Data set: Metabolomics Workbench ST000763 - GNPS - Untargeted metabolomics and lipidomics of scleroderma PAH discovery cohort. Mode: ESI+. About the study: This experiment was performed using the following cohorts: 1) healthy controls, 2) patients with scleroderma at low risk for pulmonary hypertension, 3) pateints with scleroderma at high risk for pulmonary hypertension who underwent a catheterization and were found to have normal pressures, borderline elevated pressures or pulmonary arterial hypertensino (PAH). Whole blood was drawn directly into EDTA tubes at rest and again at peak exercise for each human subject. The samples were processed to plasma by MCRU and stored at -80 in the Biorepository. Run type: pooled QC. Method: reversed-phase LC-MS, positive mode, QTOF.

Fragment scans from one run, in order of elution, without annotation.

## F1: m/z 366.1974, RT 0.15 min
88.1131 = 34; 139.0161 = 2; 180.0655 = 3; 181.0580 = 4; 201.0476 = 12; 223.0908 = 3; 223.1069 = 8; 265.1258 = 3; 279.0932 = 100; 282.1814 = 8; 324.1831 = 2; 324.2016 = 3; 331.2500 = 4; 349.2936 = 5; 366.1996 = 34

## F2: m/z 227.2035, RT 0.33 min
60.0800 = 7; 84.0780 = 3; 88.1083 = 21; 102.1236 = 100; 103.1293 = 3; 126.0857 = 7; 142.9262 = 4; 144.1548 = 3; 167.0765 = 2; 168.0937 = 4; 185.0850 = 4; 185.1588 = 3; 210.0695 = 18; 210.0911 = 2

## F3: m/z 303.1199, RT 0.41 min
94.9310 = 1; 122.9259 = 1; 122.9618 = 1; 136.9392 = 4; 138.9383 = 22; 159.0450 = 3; 195.0683 = 2; 202.9700 = 1; 204.9267 = 2; 204.9677 = 1; 207.0645 = 8; 218.9417 = 2; 220.9041 = 1; 220.9420 = 11; 221.1084 = 1; 257.1161 = 1; 258.9346 = 2; 268.1949 = 1; 275.1241 = 2; 285.1098 = 2; 303.1204 = 100

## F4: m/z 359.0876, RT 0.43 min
88.1150 = 1; 96.9273 = 2; 112.8960 = 2; 136.9396 = 1; 155.0821 = 1; 176.8732 = 1; 178.8732 = 2; 188.0700 = 1; 247.0893 = 1; 254.9986 = 1; 260.9315 = 2; 261.0365 = 3; 261.1075 = 3; 276.0839 = 1; 276.9011 = 5; 277.0403 = 2; 277.0793 = 7; 277.1191 = 3; 298.9819 = 3; 299.1024 = 3; 299.1418 = 6; 313.0007 = 1; 318.1040 = 1; 342.0948 = 5; 342.1626 = 2; 342.1890 = 1; 359.0898 = 100

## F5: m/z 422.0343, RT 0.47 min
88.1110 = 1; 219.1762 = 2; 245.1337 = 3; 259.1565 = 1; 271.9393 = 3; 285.1264 = 7; 286.0256 = 1; 287.0254 = 1; 305.9175 = 4; 318.0467 = 1; 327.0246 = 1; 339.9793 = 2; 354.0506 = 2; 364.1124 = 2; 373.1341 = 1; 377.9178 = 5; 377.9464 = 2; 383.9574 = 2; 385.9859 = 1; 387.1861 = 2; 387.2083 = 3; 387.2527 = 4; 404.0145 = 2; 404.0358 = 2; 405.1822 = 5; 405.2168 = 2; 405.2610 = 3; 422.0383 = 100

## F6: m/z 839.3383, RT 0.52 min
425.1342 = 49; 453.1644 = 100; 839.3354 = 11

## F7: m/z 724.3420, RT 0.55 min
119.0861 = 2; 148.1123 = 2; 281.1295 = 2; 294.1126 = 2; 309.1843 = 6; 310.1412 = 74; 310.1934 = 2; 310.2351 = 8; 410.1610 = 5; 410.1866 = 2; 415.2136 = 15; 426.1465 = 2; 432.2488 = 3; 437.1907 = 58; 438.1938 = 19; 439.1958 = 6; 453.1646 = 23; 454.1724 = 33; 455.1756 = 7; 664.2081 = 3; 706.3828 = 3; 724.3452 = 100

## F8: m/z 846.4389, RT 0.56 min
119.0859 = 14; 135.0807 = 7; 281.1384 = 15; 295.1181 = 5; 397.2012 = 6; 415.2100 = 100; 432.2365 = 53; 846.4378 = 17

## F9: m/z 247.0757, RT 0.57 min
57.0340 = 1; 65.0390 = 4; 77.0404 = 4; 79.0532 = 3; 81.0681 = 2; 91.0558 = 43; 92.0642 = 1; 98.9797 = 1; 105.0688 = 4; 107.0870 = 5; 119.0828 = 9; 133.0643 = 17; 134.0663 = 1; 135.0804 = 5; 137.1348 = 2; 143.0881 = 3; 149.0966 = 2; 155.0185 = 26; 159.0853 = 4; 160.0918 = 2; 169.9678 = 1; 188.0643 = 2; 211.1426 = 2; 230.1514 = 4; 247.0783 = 100

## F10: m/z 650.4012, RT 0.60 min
86.0949 = 1; 119.0863 = 9; 135.0790 = 3; 203.1461 = 2; 219.1735 = 56; 235.1800 = 47; 236.1360 = 4; 236.1824 = 26; 281.1367 = 4; 295.1068 = 1; 387.1798 = 3; 415.2110 = 39; 432.2345 = 17; 437.1929 = 6; 438.1888 = 2; 453.1578 = 5; 453.1818 = 2; 454.1681 = 7; 650.4004 = 100

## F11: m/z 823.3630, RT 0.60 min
409.1609 = 22; 437.1930 = 100; 453.1628 = 3; 823.3605 = 37

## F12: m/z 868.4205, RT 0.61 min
453.1648 = 100; 454.1693 = 93
